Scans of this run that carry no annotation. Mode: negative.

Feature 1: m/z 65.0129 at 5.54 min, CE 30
peak_mz      int
60.416       1
65.013       100

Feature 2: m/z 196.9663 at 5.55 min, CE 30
peak_mz      int
59.370       91
60.977       95
87.568       90
99.634       88
110.363      90
182.394      100
188.529      94

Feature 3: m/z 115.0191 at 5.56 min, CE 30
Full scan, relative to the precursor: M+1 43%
peak_mz      int
52.800       9
53.497       8
63.302       9
63.398       12
66.735       9
71.493       11
73.381       10
104.584      10
115.019      100

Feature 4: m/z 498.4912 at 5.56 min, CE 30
peak_mz      int
55.365       100
55.368       35
124.568      37

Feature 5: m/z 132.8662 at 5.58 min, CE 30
peak_mz      int
51.043       1
75.007       1
95.000       1
120.055      1
132.866      100

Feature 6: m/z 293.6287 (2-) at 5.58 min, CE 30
peak_mz      int
74.346       1
96.958       4
106.979      1
114.061      1
125.663      1
129.620      1
142.442      1
229.845      1
293.629      100
306.704      1
490.299      1

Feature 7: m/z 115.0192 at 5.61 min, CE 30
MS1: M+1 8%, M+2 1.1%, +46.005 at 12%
peak_mz      int
88.000       6
105.391      5
115.019      100

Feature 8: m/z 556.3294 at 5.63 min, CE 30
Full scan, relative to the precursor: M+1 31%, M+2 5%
peak_mz      int
139.078      1
139.091      1
197.010      2
556.329      100

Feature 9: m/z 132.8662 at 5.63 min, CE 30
peak_mz      int
58.958       2
90.948       1
132.866      100

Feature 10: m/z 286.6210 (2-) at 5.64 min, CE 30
peak_mz      int
51.083       1
61.786       1
89.718       2
96.751       2
96.958       11
286.621      100
369.189      2
400.291      2
476.283      6
534.741      2

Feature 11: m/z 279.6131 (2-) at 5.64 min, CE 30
peak_mz      int
69.901       1
96.958       40
199.550      1
279.613      100
462.267      21
463.269      3

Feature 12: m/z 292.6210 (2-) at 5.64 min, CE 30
peak_mz      int
69.743       1
93.657       1
96.958       2
124.270      2
126.995      1
149.335      1
161.987      1
195.669      1
200.091      1
220.387      2
292.621      100
316.492      1
330.650      2

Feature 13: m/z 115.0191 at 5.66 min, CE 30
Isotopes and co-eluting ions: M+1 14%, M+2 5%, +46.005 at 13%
peak_mz      int
57.937       6
69.964       5
115.019      100

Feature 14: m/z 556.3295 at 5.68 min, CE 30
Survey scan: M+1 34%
peak_mz      int
139.078      1
139.091      1
197.012      1
197.035      1
556.329      100

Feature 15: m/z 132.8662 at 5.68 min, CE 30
peak_mz      int
69.366       1
72.992       1
84.903       1
132.866      100

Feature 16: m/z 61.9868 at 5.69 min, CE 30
peak_mz      int
61.987       100

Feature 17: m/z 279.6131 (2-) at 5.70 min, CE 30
peak_mz      int
96.958       30
197.664      2
197.686      1
279.613      100
304.203      1
462.266      17
463.268      1

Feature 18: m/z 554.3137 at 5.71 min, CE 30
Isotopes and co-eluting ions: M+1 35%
peak_mz      int
80.099       1
187.873      1
202.182      1
362.716      1
554.314      100

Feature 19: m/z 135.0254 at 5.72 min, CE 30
peak_mz      int
54.931       16
64.061       16
89.032       20
94.970       15
115.019      100

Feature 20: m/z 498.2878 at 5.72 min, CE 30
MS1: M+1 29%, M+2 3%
peak_mz      int
55.364       3
55.368       1
462.282      1
498.288      100

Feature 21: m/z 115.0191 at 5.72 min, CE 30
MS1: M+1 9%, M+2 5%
peak_mz      int
54.039       5
115.019      100

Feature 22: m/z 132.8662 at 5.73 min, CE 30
peak_mz      int
57.032       1
61.939       1
72.992       1
132.866      100

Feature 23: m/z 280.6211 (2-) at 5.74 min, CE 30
peak_mz      int
70.153       1
73.419       1
83.385       1
96.958       19
103.164      1
115.134      1
197.449      2
197.468      8
223.463      1
280.621      100
304.196      2
334.722      1
464.282      8
511.368      2

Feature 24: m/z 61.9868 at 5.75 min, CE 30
peak_mz      int
61.987       100

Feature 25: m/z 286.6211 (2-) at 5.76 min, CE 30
peak_mz      int
64.044       1
64.169       1
96.959       13
109.797      1
161.536      1
214.181      1
286.621      100
309.255      1
325.405      1
476.282      5

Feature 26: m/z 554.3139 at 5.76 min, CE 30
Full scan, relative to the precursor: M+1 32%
peak_mz      int
50.342       1
60.106       1
61.590       3
102.048      1
197.240      7
214.611      1
240.559      1
554.314      100

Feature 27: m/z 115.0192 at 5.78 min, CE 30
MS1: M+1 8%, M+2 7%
peak_mz      int
109.086      5
110.930      5
115.019      100

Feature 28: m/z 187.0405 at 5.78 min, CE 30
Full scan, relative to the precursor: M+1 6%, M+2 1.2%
peak_mz      int
89.023       2
99.924       2
115.019      29
125.095      1
129.017      1
141.867      1
155.178      1
170.186      1
187.040      100

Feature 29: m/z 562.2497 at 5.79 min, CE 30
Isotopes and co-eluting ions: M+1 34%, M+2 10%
peak_mz      int
482.293      100

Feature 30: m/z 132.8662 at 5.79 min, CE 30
peak_mz      int
132.095      1
132.866      100
132.898      1

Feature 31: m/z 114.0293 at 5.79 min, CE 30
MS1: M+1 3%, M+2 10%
peak_mz      int
71.023       33
106.948      7
114.030      100

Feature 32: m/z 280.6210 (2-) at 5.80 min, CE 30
peak_mz      int
70.153       1
70.158       1
96.958       11
280.621      100
464.282      5
465.284      1

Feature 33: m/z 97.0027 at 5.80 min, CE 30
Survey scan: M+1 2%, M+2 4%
peak_mz      int
64.560       9
78.957       16
97.003       100

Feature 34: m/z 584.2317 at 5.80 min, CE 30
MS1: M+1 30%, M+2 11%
peak_mz      int
52.046       1
64.914       2
64.917       2
66.951       1
96.958       27
136.162      1
275.281      1
335.763      1
464.282      31
584.231      100

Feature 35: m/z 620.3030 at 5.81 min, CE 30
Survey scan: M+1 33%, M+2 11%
peak_mz      int
482.293      100
562.247      4

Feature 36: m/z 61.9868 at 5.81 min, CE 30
peak_mz      int
61.987       100

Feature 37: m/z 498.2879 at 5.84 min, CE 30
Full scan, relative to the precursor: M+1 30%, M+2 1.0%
peak_mz      int
58.058       1
78.113       1
112.031      1
357.274      1
498.288      100

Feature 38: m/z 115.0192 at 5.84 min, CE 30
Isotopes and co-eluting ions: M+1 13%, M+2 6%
peak_mz      int
80.366       5
95.677       7
115.019      100

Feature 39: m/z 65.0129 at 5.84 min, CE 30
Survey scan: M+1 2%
peak_mz      int
50.429       2
51.794       1
53.281       2
65.013       100

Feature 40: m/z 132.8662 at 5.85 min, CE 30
peak_mz      int
102.483      1
127.083      1
132.866      100

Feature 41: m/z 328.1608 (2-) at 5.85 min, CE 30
peak_mz      int
56.405       1
57.033       2
59.012       1
74.809       1
75.007       30
85.028       20
96.959       31
113.023      7
201.908      2
252.694      1
319.155      2
328.161      100
481.297      23
581.312      5

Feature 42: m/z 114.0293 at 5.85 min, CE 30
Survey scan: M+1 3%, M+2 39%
peak_mz      int
50.181       28
50.775       23
75.253       24
81.579       27
114.030      100

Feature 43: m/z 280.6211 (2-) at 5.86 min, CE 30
peak_mz      int
72.505       3
96.959       15
97.836       3
138.623      3
144.797      3
146.089      3
197.548      17
280.620      100
304.196      4
304.229      3
348.605      3
464.281      4

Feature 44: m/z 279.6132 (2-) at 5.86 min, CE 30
peak_mz      int
73.997       2
96.958       13
114.176      2
117.228      2
143.639      2
200.926      2
279.613      100
462.266      6
546.631      2

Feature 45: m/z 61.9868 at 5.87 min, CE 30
peak_mz      int
61.987       100

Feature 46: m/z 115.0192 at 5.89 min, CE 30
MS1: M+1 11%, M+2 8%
peak_mz      int
58.907       6
108.331      8
115.019      100

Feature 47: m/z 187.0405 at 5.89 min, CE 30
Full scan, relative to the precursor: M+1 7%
peak_mz      int
53.951       1
71.012       1
89.023       3
99.924       2
114.900      1
115.019      29
159.878      1
187.040      100

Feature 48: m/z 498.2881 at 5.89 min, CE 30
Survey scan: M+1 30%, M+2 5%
peak_mz      int
55.365       2
55.367       1
97.937       1
115.147      1
124.570      1
498.288      100

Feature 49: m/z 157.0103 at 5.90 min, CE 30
peak_mz      int
71.024       3
89.023       100
97.003       41
114.029      37

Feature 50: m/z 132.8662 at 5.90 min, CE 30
peak_mz      int
57.030       1
72.991       1
132.866      100

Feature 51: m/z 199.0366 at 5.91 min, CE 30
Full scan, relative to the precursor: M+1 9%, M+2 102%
peak_mz      int
83.582       95
93.466       89
115.660      93
141.743      97
186.482      100

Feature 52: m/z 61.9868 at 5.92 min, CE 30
peak_mz      int
61.987       100

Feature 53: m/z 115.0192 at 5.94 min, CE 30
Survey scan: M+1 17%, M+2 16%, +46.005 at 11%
peak_mz      int
65.212       9
65.217       8
104.529      8
115.019      100

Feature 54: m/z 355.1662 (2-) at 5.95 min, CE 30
peak_mz      int
59.012       15
71.012       8
75.007       4
85.028       27
95.012       10
99.007       14
113.023      45
117.017      4
175.023      7
267.150      100
267.652      17
355.168      9
535.308      87
536.317      17

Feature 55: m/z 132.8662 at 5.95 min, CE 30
peak_mz      int
60.910       1
98.864       1
132.866      100

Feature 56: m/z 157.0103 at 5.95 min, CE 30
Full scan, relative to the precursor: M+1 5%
peak_mz      int
89.023       100
97.003       10
114.029      9

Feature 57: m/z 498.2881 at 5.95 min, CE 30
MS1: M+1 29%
peak_mz      int
51.782       1
55.365       2
58.398       1
84.789       1
94.225       1
104.609      1
124.569      1
152.700      1
172.229      1
197.541      2
197.563      7
228.820      1
304.211      2
498.288      100

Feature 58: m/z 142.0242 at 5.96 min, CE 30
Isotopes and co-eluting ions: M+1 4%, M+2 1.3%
peak_mz      int
139.926      100

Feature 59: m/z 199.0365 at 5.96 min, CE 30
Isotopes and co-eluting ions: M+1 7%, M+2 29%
peak_mz      int
62.950       90
105.856      100

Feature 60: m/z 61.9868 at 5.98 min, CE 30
peak_mz      int
61.963       1
61.987       100

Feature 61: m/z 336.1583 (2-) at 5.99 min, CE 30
peak_mz      int
71.012       4
72.927       3
75.007       19
85.028       15
96.959       23
102.981      3
113.023      7
137.189      4
198.834      8
198.854      7
336.158      100
441.213      4
497.293      8
565.362      4

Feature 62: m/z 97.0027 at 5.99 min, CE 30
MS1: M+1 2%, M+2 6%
peak_mz      int
55.478       42
67.167       38
78.957       67
97.003       100

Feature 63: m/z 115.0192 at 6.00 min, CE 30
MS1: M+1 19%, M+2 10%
peak_mz      int
85.267       9
97.620       9
104.384      7
115.019      100

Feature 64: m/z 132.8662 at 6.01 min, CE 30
peak_mz      int
84.067       1
128.880      1
132.866      100

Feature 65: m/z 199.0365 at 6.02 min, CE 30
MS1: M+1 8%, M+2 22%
peak_mz      int
61.252       75
102.600      100
108.105      74
171.127      82
177.313      82

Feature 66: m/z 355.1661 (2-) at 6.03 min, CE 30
peak_mz      int
59.012       10
75.007       7
85.028       15
113.023      53
122.470      7
139.296      7
199.923      6
267.150      100
267.654      11
278.540      8
535.311      98
536.314      12
566.464      8

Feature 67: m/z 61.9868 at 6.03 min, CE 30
peak_mz      int
61.987       100

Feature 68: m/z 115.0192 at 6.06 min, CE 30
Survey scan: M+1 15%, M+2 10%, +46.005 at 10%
peak_mz      int
51.831       8
57.383       8
62.405       9
64.038       10
66.714       9
85.463       8
115.019      100

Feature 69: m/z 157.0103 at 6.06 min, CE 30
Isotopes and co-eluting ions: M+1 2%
peak_mz      int
68.953       2
89.023       100
114.030      3

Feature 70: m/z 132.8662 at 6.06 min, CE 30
peak_mz      int
59.945       1
118.040      1
132.866      100

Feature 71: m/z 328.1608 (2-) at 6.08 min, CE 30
peak_mz      int
75.007       35
85.028       24
95.012       4
96.958       46
113.023      5
141.893      15
238.949      3
239.906      5
319.157      3
328.161      100
376.607      3
481.297      32
500.667      4
581.314      5

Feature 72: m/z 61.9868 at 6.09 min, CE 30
peak_mz      int
61.987       100

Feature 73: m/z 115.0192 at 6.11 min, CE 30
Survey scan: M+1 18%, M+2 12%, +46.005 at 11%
peak_mz      int
69.732       9
73.573       9
74.373       9
115.019      100

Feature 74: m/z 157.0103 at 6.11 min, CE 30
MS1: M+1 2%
peak_mz      int
89.023       100
114.030      4

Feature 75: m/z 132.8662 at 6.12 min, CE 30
peak_mz      int
59.060       1
59.914       1
132.866      100

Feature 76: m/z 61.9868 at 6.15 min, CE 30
peak_mz      int
61.987       100

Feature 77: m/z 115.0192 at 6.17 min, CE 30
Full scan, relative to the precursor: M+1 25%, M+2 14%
peak_mz      int
54.758       12
63.790       14
88.379       13
97.636       13
97.929       15
115.019      100

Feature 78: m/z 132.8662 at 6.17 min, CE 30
peak_mz      int
50.914       1
63.986       1
86.946       1
132.866      100

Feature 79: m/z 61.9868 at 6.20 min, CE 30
peak_mz      int
61.987       100

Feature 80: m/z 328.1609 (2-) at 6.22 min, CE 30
peak_mz      int
71.012       4
75.007       51
75.383       5
85.028       17
95.611       4
113.022      15
131.311      4
195.201      5
199.788      7
199.806      7
328.161      100
463.286      26
481.297      37
581.318      9

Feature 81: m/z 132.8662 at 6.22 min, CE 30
peak_mz      int
50.164       1
68.632       1
79.296       1
99.966       1
132.866      100

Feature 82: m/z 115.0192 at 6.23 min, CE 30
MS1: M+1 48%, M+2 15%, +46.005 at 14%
peak_mz      int
59.962       37
61.707       44
64.905       44
66.553       40
115.019      100

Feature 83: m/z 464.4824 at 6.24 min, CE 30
peak_mz      int
74.023       100
116.072      3
400.285      3
402.300      9

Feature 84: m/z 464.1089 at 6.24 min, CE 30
peak_mz      int
74.023       100
116.072      4
402.300      9

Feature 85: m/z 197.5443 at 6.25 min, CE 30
peak_mz      int
59.478       100
133.624      88
143.619      72
153.738      75
157.086      86
192.483      79

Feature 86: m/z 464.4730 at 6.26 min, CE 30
peak_mz      int
74.023       100
116.072      4
400.285      3
402.300      9

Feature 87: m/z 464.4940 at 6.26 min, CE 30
peak_mz      int
74.023       100
116.072      3
400.283      2
402.300      8

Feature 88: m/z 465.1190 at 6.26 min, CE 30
peak_mz      int
74.023       100
75.027       8
401.287      2
403.302      10

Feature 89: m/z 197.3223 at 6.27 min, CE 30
peak_mz      int
53.231       85
55.835       100
73.285       97
73.795       78
75.275       81
84.276       96

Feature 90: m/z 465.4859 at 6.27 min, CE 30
peak_mz      int
74.023       100
75.026       9
401.288      3
403.303      11

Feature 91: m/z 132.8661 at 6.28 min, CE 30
peak_mz      int
51.865       3
63.333       3
63.459       3
65.521       3
66.218       3
98.393       3
132.866      100

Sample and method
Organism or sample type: Homo sapiens
MS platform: Thermo Q Exactive Plus Orbitrap
Preparation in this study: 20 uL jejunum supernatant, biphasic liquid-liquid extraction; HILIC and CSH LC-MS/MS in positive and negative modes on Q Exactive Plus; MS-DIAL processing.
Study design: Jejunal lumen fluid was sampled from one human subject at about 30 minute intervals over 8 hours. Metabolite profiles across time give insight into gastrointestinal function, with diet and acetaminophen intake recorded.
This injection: method: HILIC, negative mode; time: time point 17; material: jejunum lumen supernatant; factor: Time point 17
Data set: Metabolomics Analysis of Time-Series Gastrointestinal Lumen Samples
